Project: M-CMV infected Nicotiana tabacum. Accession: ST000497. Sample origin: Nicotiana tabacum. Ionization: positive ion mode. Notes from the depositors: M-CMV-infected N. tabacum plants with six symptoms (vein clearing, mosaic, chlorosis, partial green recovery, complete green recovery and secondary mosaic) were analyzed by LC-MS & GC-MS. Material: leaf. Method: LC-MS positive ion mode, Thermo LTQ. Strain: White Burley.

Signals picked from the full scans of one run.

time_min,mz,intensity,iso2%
5.15,352.2,1.1e4,-
5.15,419.4,1.3e4,-
5.15,515.4,1.3e4,-
5.15,610.0,1.1e4,-
5.16,612.3,4.0e4,-
5.16,417.3,2.3e4,-
5.16,623.7,1.9e4,-
5.16,256.3,1.8e4,-
5.16,658.6,1.4e4,-
5.16,661.5,1.3e4,-
5.17,713.1,5.3e4,-
5.17,257.2,3.2e4,-
5.17,701.6,2.8e4,-
5.17,443.2,2.4e4,-
5.17,553.5,2.2e4,-
5.17,710.3,1.8e4,-
5.17,258.2,1.5e4,-
5.17,933.5,1.3e4,-
5.17,937.9,1.3e4,-
5.17,685.3,1.2e4,-
5.17,860.9,1.1e4,-
5.17,275.3,2.5e4,-
5.17,770.4,1.9e4,-
5.17,589.5,1.4e4,-
5.17,567.4,1.2e4,-
5.17,721.3,1.2e4,-
5.18,699.5,2.1e4,-
5.18,802.8,1.6e4,-
5.18,568.8,1.4e4,-
5.18,284.5,1.4e4,-
5.18,883.4,1.3e4,-
5.18,508.2,1.2e4,-
5.18,842.4,1.1e4,-
5.19,667.5,3.9e4,-
5.19,359.4,1.6e4,-
5.19,638.6,1.5e4,-
5.19,781.8,1.4e4,-
5.19,864.9,1.3e4,-
5.19,423.4,1.2e4,-
5.19,932.3,1.2e4,-
5.20,469.5,6.1e4,12
5.20,409.4,5.1e4,-
5.20,464.3,4.3e4,-
5.20,404.1,4.1e4,-
5.20,387.5,3.7e4,-
5.20,286.7,2.5e4,-
5.20,908.6,2.4e4,-
5.20,510.3,1.8e4,-
5.20,349.4,1.5e4,-
5.20,238.2,1.4e4,-
5.20,463.6,1.2e4,-
5.20,514.8,1.1e4,-
5.20,195.1,3.9e4,-
5.20,229.2,1.7e4,-
5.20,777.8,1.1e4,-
5.21,249.3,5.3e4,-
5.21,682.2,4.9e4,-
5.21,515.6,4.6e4,-
5.21,310.3,4.4e4,-
5.21,368.6,4.4e4,-
5.21,489.6,3.1e4,-
5.21,484.3,2.4e4,-
5.21,315.3,2.4e4,-
5.21,281.2,2.0e4,-
5.21,511.2,1.8e4,-
5.21,332.3,1.8e4,-
5.21,260.2,1.6e4,-
5.21,266.3,1.4e4,-
5.21,193.1,1.1e4,-
5.21,264.3,1.1e4,-
5.22,86.4,4.7e4,-
5.22,289.3,4.3e4,-
5.22,407.5,4.2e4,-
5.22,578.8,3.7e4,-
5.22,265.3,2.2e4,-
5.22,457.4,2.1e4,-
5.22,401.7,2.0e4,-
5.22,263.4,1.6e4,-
5.22,290.3,1.6e4,-
5.22,905.8,1.3e4,-
5.22,863.6,1.1e4,-
5.22,534.7,6.3e4,-
5.22,327.4,4.6e4,-
5.22,105.1,2.7e4,-
5.22,354.5,2.2e4,-
5.22,262.3,1.3e4,-
5.22,854.2,1.3e4,-
5.22,840.8,1.3e4,-
5.22,243.1,1.2e4,-
5.22,458.3,1.2e4,-
5.22,350.4,1.1e4,-
5.22,451.5,1.1e4,-
5.23,727.1,4.6e4,-
5.23,375.4,3.2e4,-
5.23,729.3,2.9e4,-
5.24,376.3,5.6e4,-
5.24,95.2,3.2e4,-
5.24,363.4,2.6e4,-
5.24,369.5,2.2e4,-
5.24,364.3,2.2e4,-
5.24,373.5,2.0e4,-
5.24,887.0,1.9e4,-
5.24,396.4,1.6e4,-
5.24,765.9,1.5e4,-
5.24,795.8,1.4e4,-
5.24,904.7,1.3e4,-
5.24,735.9,1.2e4,-
5.24,344.4,4.0e4,-
5.24,397.3,3.4e4,-
5.24,667.5,1.6e4,-
5.24,865.3,1.5e4,-
5.24,610.5,1.5e4,-
5.24,455.3,1.4e4,-
5.25,548.7,4.1e4,-
5.25,684.3,3.3e4,-
5.25,536.5,2.5e4,-
5.25,437.3,2.1e4,-
5.25,414.5,1.2e4,-
5.25,420.5,1.1e4,-
5.25,875.5,1.1e4,-
5.25,860.4,1.1e4,-
5.26,335.4,5.0e4,-
5.26,767.7,4.8e4,-
5.26,293.3,4.3e4,-
5.26,294.1,3.9e4,-
5.26,310.3,3.9e4,-
5.26,315.3,3.7e4,-
5.26,623.6,2.2e4,-
5.26,864.7,1.9e4,-
5.26,883.0,1.7e4,-
5.26,498.9,1.6e4,-
5.26,507.6,1.2e4,-
5.26,278.5,2.9e4,-
5.26,236.3,2.8e4,-
5.26,381.4,2.4e4,-
5.26,629.6,2.4e4,-
5.26,337.5,2.2e4,-
5.26,383.4,1.5e4,-
5.26,395.3,1.3e4,-
5.26,724.2,1.3e4,-
5.26,448.6,1.2e4,-
5.26,948.8,1.2e4,-
5.26,308.3,1.1e4,-
5.27,478.3,5.1e4,-
5.27,671.5,5.0e4,30
5.27,306.1,4.5e4,-
5.27,729.6,3.9e4,-
5.27,234.3,3.4e4,-
5.27,667.2,2.9e4,-
5.27,483.4,2.7e4,-
5.27,307.3,2.6e4,-
5.27,834.5,1.2e4,-
5.27,823.0,1.1e4,-
5.28,384.2,3.7e4,-
5.28,666.3,3.3e4,-
5.28,630.6,1.6e4,-
5.28,426.4,1.5e4,-
5.28,841.3,1.3e4,-
5.28,681.7,4.8e4,-
5.28,355.2,3.9e4,-
5.28,492.0,1.9e4,-
5.28,497.4,1.9e4,-
5.28,552.7,1.7e4,-
5.28,269.3,1.7e4,-
5.28,411.2,1.3e4,-
5.28,162.3,1.2e4,-
5.28,421.4,1.1e4,-
5.29,390.6,2.1e4,-
5.29,535.6,1.9e4,-
5.29,354.1,1.6e4,-
5.29,970.4,1.4e4,-
5.29,896.3,1.1e4,-
5.30,389.4,2.3e4,-
5.30,122.3,1.9e4,-
5.30,529.8,1.6e4,-
5.30,372.3,1.4e4,-
5.30,423.5,1.2e4,-
5.30,577.7,1.1e4,-
5.30,714.4,1.1e4,-
5.30,822.1,1.1e4,-
5.30,643.5,1.3e4,-
5.30,334.4,1.3e4,-
5.30,642.6,1.3e4,-
5.30,766.7,1.3e4,-
5.31,743.5,4.2e4,28
5.31,327.4,3.2e4,-
5.31,638.8,2.7e4,-
5.31,618.6,1.5e4,-
5.32,312.2,4.6e4,-
5.32,220.3,3.9e4,-
5.32,899.7,2.0e4,-
5.32,267.3,1.5e4,-
5.32,595.4,1.5e4,-
5.32,570.9,1.3e4,-
5.32,981.6,1.2e4,-
5.32,655.3,1.1e4,-
5.32,221.2,1.1e4,-
5.32,638.0,4.3e4,21
5.32,149.1,3.8e4,-
5.32,880.6,2.9e4,-
